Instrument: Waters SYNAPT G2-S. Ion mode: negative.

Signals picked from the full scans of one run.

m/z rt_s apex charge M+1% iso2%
453.175 260 2.4e3 1 32 8
137.024 260 1.1e3 - - -
925.280 260 6.4e2 - - -
619.072 260 5.0e2 - - -
625.088 260 4.9e2 - - -
127.113 260 4.7e2 - - -
485.114 260 4.1e2 - - -
750.979 260 3.2e2 - - -
771.384 261 4.5e3 1 42 -
254.140 261 2.7e3 1 13 -
483.155 261 2.2e3 1 26 9
153.092 261 1.2e3 - - -
236.083 261 1.0e3 - - -
521.114 261 7.0e2 - - -
431.193 261 6.5e2 - - -
215.129 261 4.0e2 - - -
567.110 261 3.7e2 - - -
304.048 261 3.6e2 - - -
334.132 261 3.3e2 - - -
522.203 262 1.2e3 - - -
260.990 262 1.2e3 - - -
387.167 262 1.0e3 - - -
234.974 262 7.1e2 - - -
443.194 262 5.5e2 - - -
277.165 262 3.8e2 - - -
363.167 262 3.5e2 - - -
277.129 263 1.5e3 - - -
465.070 263 1.2e3 - - -
390.085 263 5.4e2 - - -
406.049 263 3.1e2 - - -
385.151 264 2.5e3 1 15 -
379.014 264 2.2e3 1 15 -
284.151 264 1.6e3 - - -
199.097 264 1.2e3 - - -
407.193 264 8.4e2 - - -
155.107 264 8.2e2 - - -
113.024 264 8.0e2 - - -
292.118 264 7.6e2 - - -
347.136 264 7.6e2 - - -
405.177 264 5.5e2 - - -
273.984 264 5.2e2 - - -
193.035 264 4.9e2 - - -
309.064 264 4.7e2 - - -
505.100 264 2.8e2 - - -
459.094 266 3.4e3 1 18 -
321.156 266 2.4e3 1 11 -
485.168 266 1.2e3 - - -
174.956 266 7.7e2 - - -
327.108 266 6.4e2 - - -
489.069 266 6.1e2 - - -
245.139 266 5.7e2 - - -
299.056 266 5.3e2 - - -
271.191 266 5.1e2 - - -
427.200 266 4.8e2 - - -
186.114 266 4.6e2 - - -
523.205 266 3.3e2 - - -
579.043 266 2.9e2 - - -
449.110 267 1.6e3 - - -
223.061 267 6.5e2 - - -
547.078 267 5.9e2 - - -
265.145 267 5.8e2 - - -
306.139 267 5.0e2 - - -
409.209 267 2.9e2 - - -
435.224 268 1.6e3 1 16 -
373.187 268 7.7e2 - - -
351.021 268 4.6e2 - - -
256.156 268 4.6e2 - - -
529.138 268 4.4e2 - - -
223.099 268 4.1e2 - - -
401.145 268 4.0e2 - - -
291.088 268 3.2e2 - - -
273.078 268 3.2e2 - - -
203.129 269 2.2e3 - - -
433.209 269 2.1e3 1 21 -
285.171 269 1.2e3 1 25 -
185.118 269 9.9e2 - - -
656.301 269 9.2e2 2 69 -
232.875 269 6.1e2 - - -
633.297 269 5.4e2 - - -
278.880 269 5.2e2 - - -
231.124 269 4.6e2 - - -
531.175 269 4.0e2 - - -
283.119 270 9.6e2 - - -
373.151 270 8.0e2 - - -
241.145 270 7.8e2 - - -
425.146 270 7.8e2 - - -
194.046 270 7.5e2 - - -
150.055 270 5.3e2 - - -
231.122 270 4.1e2 - - -
380.175 271 1.3e3 1 23 -
389.146 271 1.1e3 - - -
418.209 271 4.4e2 - - -
387.205 271 3.3e2 - - -
273.171 272 9.2e2 - - -
337.128 272 4.6e2 - - -
389.090 272 4.6e2 - - -
447.130 273 3.4e3 1 22 -
336.143 273 2.8e3 1 15 -
243.124 273 2.1e3 1 12 -
473.074 273 1.8e3 1 31 -
